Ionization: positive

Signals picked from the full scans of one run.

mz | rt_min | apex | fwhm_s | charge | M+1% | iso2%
491.442 | 17.72 | 2.3e1 | 9 | - | - | -
524.521 | 17.72 | 4.7e1 | 5 | - | - | -
559.496 | 17.72 | 4.6e1 | 4 | - | - | -
547.503 | 17.72 | 4.3e1 | 7 | - | - | -
537.522 | 17.72 | 3.7e1 | 13 | - | - | -
558.507 | 17.72 | 3.6e1 | 4 | - | - | -
445.316 | 17.72 | 3.0e1 | 11 | - | - | -
541.561 | 17.72 | 2.8e1 | 4 | - | - | -
497.481 | 17.72 | 2.4e1 | 5 | - | - | -
486.512 | 17.72 | 1.5e1 | 4 | - | - | -
615.555 | 17.73 | 5.1e1 | 4 | - | - | -
706.717 | 17.73 | 5.0e1 | 5 | - | - | -
655.598 | 17.73 | 4.8e1 | 6 | - | - | -
656.604 | 17.73 | 4.7e1 | 7 | - | - | -
553.546 | 17.73 | 4.4e1 | 9 | - | - | -
683.615 | 17.73 | 4.2e1 | 7 | - | - | -
612.651 | 17.73 | 3.8e1 | 5 | - | - | -
702.696 | 17.73 | 3.8e1 | 5 | - | - | -
534.506 | 17.73 | 3.6e1 | 11 | - | - | -
385.294 | 17.73 | 3.4e1 | 7 | - | - | -
542.558 | 17.73 | 3.2e1 | 4 | - | - | -
583.593 | 17.73 | 3.0e1 | 5 | - | - | -
467.432 | 17.73 | 1.9e1 | 5 | - | - | -
567.571 | 17.74 | 4.8e1 | 10 | - | - | -
684.639 | 17.74 | 4.7e1 | 6 | - | - | -
704.703 | 17.74 | 4.3e1 | 4 | - | - | -
401.292 | 17.74 | 4.1e1 | 6 | - | - | -
534.498 | 17.74 | 3.8e1 | 5 | - | - | -
679.602 | 17.74 | 3.4e1 | 5 | - | - | -
507.468 | 17.74 | 2.9e1 | 5 | - | - | -
508.485 | 17.74 | 2.7e1 | 2 | - | - | -
511.498 | 17.74 | 2.7e1 | 6 | - | - | -
515.430 | 17.74 | 2.1e1 | 6 | - | - | -
339.351 | 17.74 | 1.8e1 | 13 | - | - | -
764.747 | 17.74 | 1.7e1 | 5 | - | - | -
526.426 | 17.74 | 1.5e1 | 5 | - | - | -
380.338 | 17.74 | 1.4e1 | 5 | - | - | -
629.587 | 17.75 | 5.1e1 | 6 | - | - | -
643.590 | 17.75 | 5.0e1 | 5 | - | - | -
539.526 | 17.75 | 4.2e1 | 3 | - | - | -
742.702 | 17.75 | 2.8e1 | 7 | - | - | -
569.481 | 17.75 | 2.2e1 | 4 | - | - | -
481.458 | 17.75 | 2.0e1 | 6 | - | - | -
136.024 | 17.75 | 1.4e1 | 5 | - | - | -
575.537 | 17.76 | 5.2e1 | 4 | - | - | -
551.536 | 17.76 | 5.1e1 | 3 | - | - | -
525.516 | 17.76 | 3.0e1 | 5 | - | - | -
484.495 | 17.76 | 1.9e1 | 4 | - | - | -
438.388 | 17.76 | 1.2e1 | 4 | - | - | -
465.425 | 17.76 | 1.2e1 | 4 | - | - | -
675.649 | 17.77 | 4.4e1 | 4 | - | - | -
685.633 | 17.77 | 4.3e1 | 10 | - | - | -
521.479 | 17.77 | 3.5e1 | 8 | - | - | -
513.416 | 17.77 | 1.7e1 | 3 | - | - | -
557.588 | 17.77 | 1.0e1 | 4 | - | - | -
145.989 | 17.77 | 4.0e1 | 5 | - | - | -
586.525 | 17.77 | 3.9e1 | 3 | - | - | -
537.513 | 17.77 | 3.3e1 | 4 | - | - | -
519.461 | 17.77 | 3.0e1 | 5 | - | - | -
563.535 | 17.78 | 4.6e1 | 22 | - | - | -
718.715 | 17.78 | 4.1e1 | 4 | - | - | -
570.474 | 17.78 | 2.9e1 | 5 | - | - | -
445.323 | 17.78 | 2.7e1 | 5 | - | - | -
217.107 | 17.78 | 2.5e1 | 10 | - | - | -
512.423 | 17.78 | 1.7e1 | 4 | - | - | -
664.470 | 17.78 | 1.3e1 | 4 | - | - | -
626.647 | 17.80 | 4.1e1 | 3 | - | - | -
484.843 | 17.80 | 2.8e1 | 5 | - | - | -
106.089 | 17.81 | 3.4e1 | 3 | - | - | -
117.967 | 17.82 | 5.3e1 | 3 | - | - | -
108.965 | 17.83 | 4.1e1 | 5 | - | - | -
283.914 | 17.83 | 3.0e1 | 3 | - | - | -
328.896 | 17.83 | 2.8e1 | 3 | - | - | -
375.798 | 17.83 | 3.9e1 | 5 | - | - | -
276.883 | 17.83 | 2.5e1 | 4 | - | - | -
577.668 | 17.83 | 2.1e1 | 3 | - | - | -
114.975 | 17.84 | 3.5e1 | 2 | - | - | -
171.995 | 17.85 | 3.8e1 | 3 | - | - | -
130.014 | 17.85 | 2.4e1 | 6 | - | - | -
446.722 | 17.85 | 2.3e1 | 4 | - | - | -
159.973 | 17.87 | 4.7e1 | 3 | - | - | -
271.899 | 17.87 | 2.6e1 | 4 | - | - | -
109.024 | 17.87 | 1.7e1 | 4 | - | - | -
386.805 | 17.87 | 1.4e1 | 5 | - | - | -
354.841 | 17.88 | 3.8e1 | 4 | - | - | -
163.993 | 17.88 | 2.1e1 | 7 | - | - | -
108.962 | 17.88 | 2.0e1 | 4 | - | - | -
413.749 | 17.88 | 1.8e1 | 3 | - | - | -
523.693 | 17.88 | 1.0e1 | 4 | - | - | -
174.963 | 17.89 | 4.9e1 | 2 | - | - | -
133.933 | 17.89 | 3.9e1 | 3 | - | - | -
248.872 | 17.89 | 1.9e1 | 4 | - | - | -
201.983 | 17.90 | 3.8e1 | 4 | - | - | -
379.785 | 17.90 | 1.2e1 | 5 | - | - | -
358.813 | 17.91 | 3.9e1 | 4 | - | - | -
458.734 | 17.91 | 2.1e1 | 3 | - | - | -
391.798 | 17.91 | 1.7e1 | 4 | - | - | -
415.765 | 17.91 | 9.1e0 | 4 | - | - | -
102.018 | 17.92 | 2.1e1 | 5 | - | - | -
129.958 | 17.92 | 1.7e1 | 5 | - | - | -
